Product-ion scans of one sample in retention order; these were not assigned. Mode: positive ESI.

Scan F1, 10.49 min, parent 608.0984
87.046 | 35; 115.075 | 41; 155.079 | 72
174.073 | 60; 175.069 | 41; 175.134 | 54
203.089 | 78; 204.090 | 44; 232.116 | 100
233.115 | 42; 247.044 | 35; 249.065 | 35
261.134 | 90; 262.133 | 38; 390.252 | 37
438.287 | 38; 447.296 | 78; 467.816 | 34
496.333 | 53; 505.338 | 42

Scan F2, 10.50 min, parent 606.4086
117.094 | 22; 155.078 | 33; 174.072 | 100
175.133 | 22; 203.094 | 43; 232.115 | 53
261.137 | 59; 331.216 | 45; 365.141 | 23
371.245 | 24; 380.254 | 33; 389.253 | 78
409.267 | 30; 438.291 | 45; 447.298 | 39
467.309 | 48; 467.819 | 29; 481.226 | 28
505.338 | 39; 539.277 | 30; 563.383 | 29
603.409 | 28

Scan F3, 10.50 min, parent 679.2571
270.868 | 4; 288.876 | 3; 337.105 | 43
338.113 | 12; 365.138 | 100; 366.142 | 20
677.410 | 7

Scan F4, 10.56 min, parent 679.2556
270.870 | 4; 288.880 | 4; 290.875 | 5
337.107 | 60; 338.113 | 15; 365.077 | 3
365.139 | 100; 366.140 | 24; 367.143 | 6
677.399 | 11; 677.461 | 4

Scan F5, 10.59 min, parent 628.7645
117.092 | 3; 174.074 | 2; 203.094 | 3
204.091 | 2; 233.175 | 2; 331.207 | 2
371.248 | 1; 380.244 | 2; 389.259 | 3
408.262 | 2; 409.272 | 2; 447.293 | 4
467.312 | 2; 467.814 | 2; 505.338 | 3
525.362 | 2; 525.859 | 1; 554.890 | 2
563.371 | 1; 564.378 | 2; 621.424 | 2
628.763 | 100

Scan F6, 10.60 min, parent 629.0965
115.076 | 1; 117.093 | 2; 155.083 | 2
174.072 | 1; 175.131 | 1; 203.094 | 3
232.117 | 2; 262.131 | 1; 286.886 | 1
307.102 | 1; 313.200 | 1; 351.227 | 2
371.246 | 1; 380.241 | 1; 389.252 | 2
409.272 | 2; 409.770 | 1; 425.193 | 1
437.282 | 1; 438.292 | 4; 447.299 | 2
467.310 | 1; 467.801 | 1; 481.237 | 1
496.336 | 1; 505.341 | 2; 545.372 | 1
563.377 | 4; 621.426 | 3; 629.097 | 100

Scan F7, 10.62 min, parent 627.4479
117.090 | 7; 155.078 | 10; 157.107 | 6
174.074 | 9; 175.134 | 6; 203.095 | 17
232.114 | 8; 249.067 | 10; 261.134 | 9
331.214 | 7; 351.232 | 6; 371.247 | 5
380.253 | 6; 389.252 | 14; 393.977 | 5
438.289 | 8; 447.296 | 16; 467.322 | 6
496.336 | 5; 505.335 | 15; 506.351 | 5
525.850 | 6; 542.010 | 10; 560.021 | 5
563.392 | 6; 612.406 | 5; 621.420 | 13
622.435 | 5; 623.965 | 7; 624.037 | 100
624.386 | 16; 625.042 | 22

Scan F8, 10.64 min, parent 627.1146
117.092 | 9; 174.074 | 13; 175.132 | 5
176.069 | 5; 203.094 | 11; 232.115 | 10
233.112 | 4; 261.133 | 6; 313.199 | 6
351.734 | 4; 380.248 | 8; 389.253 | 13
409.268 | 7; 409.781 | 6; 438.290 | 9
438.787 | 7; 447.296 | 11; 467.312 | 10
467.812 | 6; 479.995 | 5; 496.336 | 9
505.339 | 10; 525.350 | 5; 541.009 | 6
542.025 | 7; 563.377 | 10; 621.422 | 7
623.044 | 9; 624.039 | 100; 624.383 | 7
625.044 | 15

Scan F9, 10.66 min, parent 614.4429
59.051 | 7; 79.066 | 10; 87.044 | 27
99.082 | 30; 101.095 | 6; 108.087 | 100
115.076 | 35; 117.092 | 60; 118.094 | 10
137.107 | 51; 157.122 | 41; 166.127 | 30
175.133 | 43; 176.143 | 8; 177.121 | 9
186.124 | 29; 195.150 | 17; 215.158 | 12
233.176 | 23; 291.216 | 9; 313.199 | 11
331.212 | 22; 367.265 | 7; 371.245 | 13
389.252 | 45; 390.257 | 9; 429.280 | 21
445.282 | 7; 447.298 | 65; 448.297 | 12
487.329 | 11; 505.337 | 40; 506.340 | 13
545.364 | 7; 563.377 | 42; 564.376 | 19

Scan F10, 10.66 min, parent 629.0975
117.091 | 3; 157.104 | 1; 174.074 | 2
175.133 | 1; 186.126 | 1; 203.093 | 2
204.092 | 1; 232.111 | 1; 233.113 | 1
249.066 | 2; 286.888 | 1; 313.199 | 1
351.228 | 2; 380.248 | 2; 389.255 | 2
409.267 | 2; 409.771 | 1; 429.288 | 1
438.285 | 2; 438.799 | 1; 447.295 | 2
467.309 | 2; 481.237 | 1; 496.336 | 1
496.843 | 1; 505.337 | 3; 506.342 | 1
554.378 | 1; 563.378 | 2; 564.379 | 1
621.425 | 3; 629.097 | 100

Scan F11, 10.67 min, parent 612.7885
79.066 | 16; 81.032 | 13; 87.045 | 38
99.081 | 34; 101.098 | 7; 108.087 | 100
115.075 | 28; 117.092 | 64; 137.108 | 57
157.123 | 31; 159.139 | 9; 166.128 | 37
175.132 | 33; 186.125 | 17; 195.150 | 20
215.158 | 10; 233.175 | 39; 255.158 | 11
291.218 | 19; 313.203 | 16; 331.215 | 21
371.237 | 13; 387.241 | 13; 389.252 | 41
390.250 | 9; 429.287 | 19; 447.291 | 48
448.298 | 13; 487.326 | 12; 505.337 | 44
506.334 | 13; 545.369 | 18; 561.360 | 8
563.383 | 41; 564.383 | 9; 609.748 | 12

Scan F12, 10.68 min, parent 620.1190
117.092 | 4; 175.132 | 3; 289.943 | 6
290.928 | 4; 313.200 | 3; 329.962 | 4
331.956 | 8; 333.952 | 3; 349.966 | 3
351.963 | 6; 353.960 | 3; 371.243 | 3
380.250 | 6; 389.254 | 5; 393.972 | 14
409.270 | 9; 409.769 | 4; 413.979 | 12
415.975 | 12; 438.290 | 6; 447.295 | 10
455.989 | 14; 456.994 | 3; 457.984 | 4
467.313 | 6; 467.811 | 4; 475.998 | 19
477.993 | 37; 478.992 | 3; 496.334 | 6
505.339 | 5; 525.355 | 3; 540.009 | 100
541.014 | 10; 558.020 | 35; 559.025 | 3

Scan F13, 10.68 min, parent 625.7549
117.093 | 2; 331.955 | 2; 351.965 | 3
393.974 | 5; 413.977 | 5; 415.976 | 3
447.295 | 2; 455.991 | 2; 475.999 | 4
477.993 | 9; 478.994 | 3; 540.009 | 14
541.011 | 10; 558.018 | 6; 559.021 | 3
622.033 | 94; 623.036 | 100; 623.385 | 3
624.039 | 17

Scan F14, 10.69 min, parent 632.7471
268.876 | 3; 286.886 | 6; 305.096 | 2
389.249 | 2; 447.298 | 3; 563.380 | 2
621.423 | 2; 628.766 | 5; 629.097 | 55
629.327 | 2; 629.432 | 100; 629.767 | 62
630.101 | 21; 630.434 | 6; 630.770 | 2

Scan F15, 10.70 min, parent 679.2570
252.863 | 4; 288.885 | 9; 337.106 | 54
338.113 | 12; 365.138 | 100; 366.142 | 26
677.411 | 14

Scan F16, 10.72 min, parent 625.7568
289.947 | 2; 331.953 | 3; 393.974 | 5
413.977 | 3; 415.975 | 3; 447.298 | 2
455.992 | 3; 457.985 | 2; 475.995 | 5
477.989 | 7; 478.994 | 2; 540.009 | 15
541.011 | 8; 558.019 | 6; 559.018 | 3
622.033 | 93; 623.035 | 100; 623.384 | 3
624.038 | 17

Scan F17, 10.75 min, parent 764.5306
117.090 | 10; 157.105 | 5; 313.198 | 5
342.221 | 6; 409.280 | 8; 438.294 | 9
438.799 | 8; 467.308 | 9; 496.323 | 5
496.834 | 7; 505.333 | 6; 563.371 | 6
737.501 | 8; 764.531 | 100

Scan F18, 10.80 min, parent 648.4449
337.107 | 34; 338.109 | 4; 371.250 | 2
380.250 | 2; 387.228 | 2; 389.251 | 2
409.767 | 2; 438.290 | 8; 447.296 | 4
448.295 | 2; 467.318 | 3; 496.836 | 2
505.345 | 4; 525.361 | 2; 621.407 | 3
622.426 | 2; 648.444 | 100

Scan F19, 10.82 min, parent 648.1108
115.075 | 2; 157.106 | 1; 174.069 | 1
175.071 | 1; 175.133 | 2; 186.127 | 2
203.093 | 2; 233.111 | 1; 249.061 | 2
331.206 | 2; 337.106 | 21; 338.110 | 4
342.225 | 1; 351.230 | 1; 371.239 | 1
379.238 | 1; 380.249 | 2; 389.253 | 3
409.271 | 4; 438.287 | 3; 447.296 | 2
467.317 | 2; 467.814 | 2; 496.335 | 2
505.337 | 2; 506.340 | 1; 554.380 | 1
563.378 | 2; 583.397 | 2; 621.427 | 2
648.110 | 100

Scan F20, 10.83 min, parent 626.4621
117.092 | 5; 175.131 | 3; 477.991 | 2
478.995 | 3; 540.008 | 2; 541.015 | 9
542.018 | 2; 622.032 | 3; 623.035 | 100
623.378 | 3; 624.037 | 26

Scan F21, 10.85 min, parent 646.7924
117.091 | 20; 157.121 | 23; 174.074 | 18
175.133 | 15; 186.126 | 17; 203.096 | 34
232.113 | 41; 249.065 | 21; 261.137 | 19
313.195 | 24; 331.214 | 22; 337.103 | 100
351.224 | 16; 380.250 | 47; 380.752 | 20
381.251 | 17; 389.258 | 27; 409.265 | 32
438.294 | 31; 438.792 | 22; 447.295 | 61
448.301 | 27; 467.312 | 25; 467.813 | 20
487.328 | 16; 505.337 | 35; 506.339 | 16
525.359 | 21; 563.383 | 29; 621.421 | 51

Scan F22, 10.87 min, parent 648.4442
117.093 | 1; 155.079 | 1; 174.073 | 1
175.133 | 2; 203.094 | 1; 232.115 | 1
233.111 | 1; 233.177 | 1; 313.198 | 1
337.106 | 11; 338.113 | 1; 351.723 | 1
371.244 | 1; 380.250 | 2; 380.750 | 1
389.255 | 3; 409.269 | 3; 437.284 | 1
438.290 | 3; 438.790 | 1; 447.294 | 3
467.310 | 2; 496.333 | 2; 505.336 | 2
525.352 | 2; 525.855 | 1; 563.380 | 2
621.415 | 2; 622.419 | 1; 648.445 | 100

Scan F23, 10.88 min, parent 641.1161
117.092 | 37; 157.105 | 17; 175.133 | 30
186.124 | 27; 233.178 | 19; 322.208 | 18
331.210 | 15; 351.226 | 40; 371.246 | 25
380.248 | 58; 380.750 | 26; 389.252 | 60
390.255 | 15; 400.262 | 14; 409.268 | 100
409.769 | 21; 429.282 | 14; 438.290 | 65
438.792 | 37; 447.295 | 73; 448.299 | 25
467.312 | 59; 467.810 | 23; 487.331 | 20
495.325 | 15; 496.331 | 44; 496.832 | 24
505.341 | 44; 525.351 | 35; 545.362 | 14
554.376 | 16; 554.878 | 14; 563.382 | 30
564.379 | 15; 612.416 | 13; 621.428 | 26

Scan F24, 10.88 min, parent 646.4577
99.082 | 28; 117.092 | 44; 174.075 | 45
175.132 | 39; 203.093 | 45; 232.113 | 52
261.136 | 46; 290.153 | 24; 313.203 | 47
331.212 | 38; 337.106 | 100; 342.217 | 32
371.237 | 23; 380.249 | 51; 380.753 | 30
389.253 | 67; 409.270 | 89; 409.770 | 37
437.284 | 28; 438.290 | 87; 438.796 | 42
447.292 | 86; 448.297 | 30; 467.310 | 62
467.814 | 35; 468.316 | 25; 496.334 | 52
505.335 | 57; 506.342 | 23; 525.355 | 36
563.380 | 68; 583.399 | 24; 621.420 | 72
622.423 | 21

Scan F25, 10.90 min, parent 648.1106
117.093 | 1; 157.102 | 1; 157.122 | 1
175.133 | 2; 203.093 | 1; 204.090 | 1
232.116 | 2; 261.135 | 1; 313.202 | 1
331.207 | 1; 337.106 | 8; 338.109 | 1
342.226 | 2; 351.230 | 2; 371.244 | 1
380.248 | 2; 389.255 | 2; 409.268 | 3
409.766 | 1; 429.285 | 2; 438.291 | 4
438.790 | 1; 447.295 | 5; 448.305 | 1
467.311 | 2; 467.815 | 1; 487.332 | 1
496.330 | 1; 505.340 | 3; 525.353 | 2
563.377 | 3; 564.390 | 1; 621.420 | 3
622.424 | 1; 648.110 | 100

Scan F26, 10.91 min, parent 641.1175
117.091 | 42; 157.104 | 18; 157.123 | 14
175.134 | 41; 186.124 | 24; 215.146 | 16
233.177 | 22; 313.197 | 19; 331.211 | 19
342.221 | 35; 351.228 | 45; 351.731 | 19
371.242 | 34; 380.248 | 61; 380.752 | 19
381.252 | 16; 389.253 | 51; 400.272 | 15
408.265 | 15; 409.272 | 100; 409.768 | 26
410.272 | 19; 438.290 | 80; 438.793 | 43
447.293 | 83; 448.294 | 18; 467.310 | 69
467.816 | 26; 496.332 | 50; 496.836 | 25
505.336 | 49; 525.351 | 28; 525.860 | 14
554.378 | 25; 563.382 | 27; 621.425 | 35

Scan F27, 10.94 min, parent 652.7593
108.085 | 4; 117.092 | 3; 174.074 | 3
175.073 | 4; 204.088 | 3; 209.033 | 3
232.115 | 3; 249.059 | 5; 289.089 | 3
337.107 | 100; 338.108 | 21; 365.137 | 4
389.253 | 4; 423.187 | 8; 447.290 | 3
563.381 | 4; 621.428 | 3; 622.426 | 3
648.445 | 5; 648.784 | 10; 649.113 | 57
649.448 | 54; 649.784 | 13; 650.118 | 7

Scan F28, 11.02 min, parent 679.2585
270.870 | 3; 288.884 | 6; 337.106 | 44
338.108 | 16; 365.138 | 100; 366.144 | 20
677.412 | 9

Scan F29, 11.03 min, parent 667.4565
157.108 | 3; 174.073 | 6; 365.142 | 4
367.141 | 3; 380.248 | 4; 437.281 | 3
438.287 | 3; 438.799 | 3; 447.293 | 4
467.310 | 4; 496.330 | 4; 505.336 | 5
563.380 | 3; 621.423 | 5; 667.458 | 100

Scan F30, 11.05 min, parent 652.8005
87.041 | 5; 108.085 | 7; 115.074 | 4
117.095 | 6; 137.108 | 4; 157.115 | 5
166.129 | 6; 175.133 | 5; 203.094 | 4
337.106 | 100; 338.109 | 19; 389.251 | 6
423.188 | 5; 447.299 | 16; 505.342 | 5
563.385 | 8; 621.421 | 5; 648.767 | 4
649.111 | 16; 649.448 | 23; 649.788 | 5
650.119 | 5

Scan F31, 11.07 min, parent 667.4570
117.091 | 3; 186.124 | 1; 203.096 | 2
214.138 | 1; 232.118 | 1; 233.177 | 1
249.068 | 1; 351.226 | 1; 380.248 | 6
389.258 | 2; 390.258 | 1; 409.269 | 4
438.292 | 4; 438.787 | 2; 447.302 | 5
467.315 | 3; 467.810 | 2; 496.331 | 3
496.824 | 1; 505.331 | 4; 525.356 | 2
525.855 | 1; 554.377 | 1; 563.377 | 2
603.416 | 1; 621.420 | 4; 664.474 | 1
667.458 | 100

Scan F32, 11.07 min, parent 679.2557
270.879 | 3; 286.891 | 3; 337.106 | 47
338.112 | 7; 365.138 | 100; 366.141 | 23
677.413 | 7

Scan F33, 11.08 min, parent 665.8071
117.091 | 40; 157.123 | 30; 174.069 | 50
175.135 | 46; 186.125 | 44; 232.116 | 66
261.135 | 55; 351.221 | 52; 380.251 | 79
380.753 | 40; 389.253 | 80; 409.276 | 92
429.283 | 28; 438.287 | 87; 438.786 | 52
447.293 | 83; 467.317 | 50; 496.334 | 89
505.331 | 67; 516.344 | 29; 524.350 | 40
525.852 | 44; 554.383 | 41; 563.374 | 42
583.397 | 28; 621.424 | 100; 663.467 | 72

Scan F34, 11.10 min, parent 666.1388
157.105 | 28; 175.132 | 33; 186.125 | 71
232.115 | 33; 261.136 | 46; 313.199 | 43
342.215 | 42; 350.226 | 32; 351.221 | 28
380.252 | 92; 380.752 | 41; 389.256 | 82
409.268 | 100; 409.773 | 30; 429.292 | 30
438.292 | 89; 438.790 | 47; 447.296 | 88
448.306 | 28; 467.307 | 100; 467.811 | 43
468.320 | 27; 496.340 | 43; 505.336 | 69
525.851 | 30; 554.376 | 41; 563.379 | 68
564.385 | 32; 621.421 | 71; 622.420 | 30
663.469 | 54

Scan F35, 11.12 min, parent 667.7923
117.092 | 2; 186.124 | 2; 203.093 | 1
232.116 | 1; 233.176 | 1; 313.198 | 2
331.203 | 1; 351.227 | 1; 365.145 | 1
371.243 | 1; 380.249 | 3; 389.252 | 3
409.269 | 3; 409.775 | 2; 438.291 | 3
438.791 | 1; 447.299 | 4; 448.302 | 1
467.311 | 3; 496.334 | 3; 496.836 | 1
497.335 | 1; 505.342 | 3; 525.356 | 1
525.852 | 1; 554.377 | 1; 563.380 | 3
621.419 | 4; 622.425 | 1; 667.792 | 100

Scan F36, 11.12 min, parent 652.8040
87.046 | 7; 99.080 | 5; 108.087 | 25
115.076 | 11; 117.090 | 14; 137.106 | 9
157.122 | 10; 166.129 | 6; 175.134 | 16
186.122 | 5; 195.148 | 6; 215.147 | 4
233.173 | 7; 313.204 | 4; 337.052 | 4
337.105 | 100; 338.107 | 18; 371.243 | 4
389.252 | 8; 429.289 | 6; 430.294 | 3
447.290 | 12; 505.338 | 10; 506.348 | 4
563.381 | 7; 621.425 | 9; 622.423 | 4
649.111 | 4; 649.458 | 5

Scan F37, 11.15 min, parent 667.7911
99.082 | 1; 117.093 | 2; 157.104 | 1
174.071 | 1; 186.123 | 1; 203.094 | 1
233.175 | 1; 313.200 | 1; 331.212 | 1
351.227 | 2; 371.242 | 2; 380.249 | 3
380.752 | 1; 389.253 | 2; 409.270 | 2
409.774 | 1; 429.281 | 1; 438.288 | 3
438.788 | 1; 447.294 | 3; 448.296 | 1
467.312 | 3; 467.811 | 1; 496.334 | 3
496.837 | 1; 505.336 | 2; 525.350 | 2
554.376 | 2; 563.380 | 3; 621.420 | 3
622.424 | 1; 667.791 | 100

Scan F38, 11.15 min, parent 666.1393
117.093 | 32; 157.104 | 36; 175.132 | 39
186.125 | 33; 203.095 | 26; 232.116 | 25
233.174 | 33; 331.210 | 21; 351.227 | 33
371.241 | 23; 380.246 | 84; 380.754 | 26
389.255 | 34; 409.270 | 63; 409.770 | 32
438.290 | 69; 447.296 | 100; 448.300 | 24
466.307 | 25; 467.314 | 72; 467.812 | 37
496.330 | 55; 496.828 | 44; 505.335 | 58
506.343 | 21; 525.853 | 22; 554.368 | 39
563.381 | 65; 583.886 | 20; 621.418 | 80
663.468 | 34

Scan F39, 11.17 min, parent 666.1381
117.092 | 36; 155.077 | 22; 157.103 | 21
175.133 | 28; 186.128 | 35; 203.092 | 21
232.113 | 23; 233.178 | 25; 331.209 | 26
351.228 | 37; 371.244 | 29; 380.249 | 58
380.747 | 22; 389.253 | 74; 390.258 | 23
409.266 | 52; 409.774 | 24; 438.288 | 71
438.793 | 34; 445.283 | 21; 447.295 | 100
467.311 | 81; 467.813 | 47; 496.331 | 53
496.832 | 22; 505.335 | 75; 506.337 | 25
525.356 | 27; 525.860 | 28; 554.376 | 28
563.378 | 43; 621.417 | 69; 622.425 | 21
663.470 | 24

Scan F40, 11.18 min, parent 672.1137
174.074 | 7; 203.093 | 6; 209.030 | 4
211.026 | 4; 232.114 | 12; 247.047 | 5
251.064 | 6; 262.128 | 4; 268.880 | 5
286.887 | 9; 309.102 | 4; 337.108 | 7
347.139 | 4; 363.128 | 4; 365.146 | 7
423.188 | 6; 447.293 | 6; 563.383 | 4
621.422 | 7; 622.420 | 5; 655.356 | 4
667.789 | 7; 668.126 | 23; 668.459 | 100
668.796 | 86; 669.130 | 34; 669.459 | 8
669.936 | 4; 670.443 | 5; 672.123 | 7

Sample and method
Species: Homo sapiens
Acquired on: maXis
Preparation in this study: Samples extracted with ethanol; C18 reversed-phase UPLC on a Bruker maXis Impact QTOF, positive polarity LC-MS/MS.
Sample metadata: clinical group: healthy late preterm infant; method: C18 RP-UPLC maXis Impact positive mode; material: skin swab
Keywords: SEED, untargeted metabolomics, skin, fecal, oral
